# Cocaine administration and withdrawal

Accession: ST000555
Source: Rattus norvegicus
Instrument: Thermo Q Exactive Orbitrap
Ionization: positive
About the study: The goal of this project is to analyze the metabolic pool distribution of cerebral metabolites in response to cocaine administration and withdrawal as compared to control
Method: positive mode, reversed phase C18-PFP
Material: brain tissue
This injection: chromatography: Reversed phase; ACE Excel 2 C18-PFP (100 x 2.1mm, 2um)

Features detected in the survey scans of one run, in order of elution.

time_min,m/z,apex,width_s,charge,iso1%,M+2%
0.62,671.7,4.8e4,4,-,-,-
0.62,503.9,4.7e4,4,-,-,-
0.62,360.9,4.7e4,3,-,-,-
0.62,528.8,4.6e4,3,-,-,-
0.62,849.6,4.4e4,2,-,-,-
0.62,748.4,4.4e4,3,-,-,-
0.62,977.8,4.3e4,4,-,-,-
0.62,900.4,3.9e4,4,-,-,-
0.62,843.1,3.7e4,2,-,-,-
0.62,755.7,3.7e4,4,-,-,-
0.62,807.6,3.6e4,4,-,-,-
0.62,818.7,3.5e4,3,-,-,-
0.62,694.9,3.3e4,5,-,-,-
0.62,232.1,1.1e5,2,-,-,-
0.62,526.7,8.2e4,3,1,42,-
0.62,603.7,7.2e4,3,-,-,-
0.62,648.6,6.7e4,4,1,49,-
0.62,589.1,6.3e4,3,-,-,-
0.62,664.7,6.1e4,4,-,-,-
0.62,997.9,5.6e4,2,-,-,-
0.62,766.2,5.6e4,4,-,-,-
0.62,957.6,5.2e4,4,1,95,-
0.62,467.8,5.2e4,2,-,-,-
0.62,645.9,5.2e4,3,-,-,-
0.62,874.7,5.1e4,6,-,-,-
0.62,597.7,5.0e4,3,-,-,-
0.62,655.5,4.8e4,3,-,-,-
0.62,544.8,4.8e4,2,-,-,-
0.62,604.8,4.7e4,3,-,-,-
0.62,799.7,4.7e4,4,-,-,-
0.62,548.7,4.6e4,4,-,-,-
0.62,536.8,4.5e4,2,-,-,-
0.62,200.2,4.4e4,2,-,-,-
0.62,530.5,4.4e4,3,-,-,-
0.62,763.5,4.4e4,4,-,-,-
0.62,778.8,4.4e4,4,-,-,-
0.62,684.2,4.3e4,3,-,-,-
0.62,740.7,4.3e4,5,-,-,-
0.62,544.0,4.2e4,2,-,-,-
0.62,514.8,4.1e4,6,-,-,-
0.62,734.5,4.0e4,4,-,-,-
0.62,619.7,4.0e4,4,-,-,-
0.62,623.8,4.0e4,4,-,-,-
0.62,912.0,3.6e4,3,-,-,-
0.62,584.6,3.6e4,4,-,-,-
0.62,650.5,3.5e4,3,-,-,-
0.62,832.5,3.4e4,5,-,-,-
0.62,428.8,3.4e4,4,-,-,-
0.62,491.8,3.3e4,4,-,-,-
0.62,781.2,3.2e4,6,-,-,-
0.62,568.1,3.2e4,4,-,-,-
0.62,791.7,3.1e4,4,-,-,-
0.62,582.7,3.1e4,5,-,-,-
0.62,538.9,3.0e4,5,-,-,-
0.62,845.3,3.0e4,3,-,-,-
0.63,296.8,1.4e5,1,-,-,-
0.63,178.2,1.4e5,3,-,-,-
0.63,280.9,1.2e5,1,-,-,-
0.63,916.7,1.0e5,2,-,-,-
0.63,707.8,9.0e4,3,-,-,-
0.63,189.3,9.0e4,3,-,-,-
0.63,810.2,8.9e4,3,1,61,28
0.63,985.4,8.5e4,3,-,-,-
0.63,882.2,8.3e4,3,-,-,-
0.63,820.4,8.3e4,3,-,-,-
0.63,861.2,8.3e4,3,-,-,-
0.63,875.7,8.2e4,3,-,-,-
0.63,631.6,8.0e4,2,1,47,-
0.63,878.9,7.9e4,2,-,-,-
0.63,562.1,7.9e4,2,-,-,-
0.63,685.0,7.8e4,3,-,-,-
0.63,559.0,7.7e4,2,-,-,-
0.63,944.3,7.7e4,1,-,-,-
0.63,991.5,7.7e4,3,-,-,-
0.63,647.8,7.7e4,2,-,-,-
0.63,848.8,7.6e4,3,1,71,-
0.63,838.9,7.5e4,2,-,-,-
0.63,933.2,7.5e4,3,1,52,-
0.63,830.8,7.4e4,4,-,-,-
0.63,705.8,7.4e4,2,-,-,-
0.63,709.6,7.3e4,3,-,-,-
0.63,913.6,7.3e4,3,-,-,-
0.63,901.1,7.3e4,2,1,68,-
0.63,208.2,7.2e4,1,-,-,-
0.63,599.0,7.1e4,2,-,-,-
0.63,703.8,7.1e4,4,1,71,-
0.63,908.6,6.9e4,3,-,-,-
0.63,475.0,6.7e4,2,-,-,-
0.63,621.9,6.6e4,2,-,-,-
0.63,495.9,6.6e4,3,-,-,-
0.63,802.9,6.5e4,3,-,-,-
0.63,884.4,6.5e4,4,-,-,-
0.63,970.9,6.4e4,4,1,59,-
0.63,681.8,6.4e4,4,-,-,-
0.63,630.0,6.4e4,3,-,-,-
0.63,688.8,6.4e4,3,1,71,-
0.63,697.4,6.3e4,3,-,-,-
0.63,692.6,6.3e4,3,-,-,-
0.63,654.1,6.2e4,2,-,-,-
0.63,847.6,6.2e4,3,-,-,-
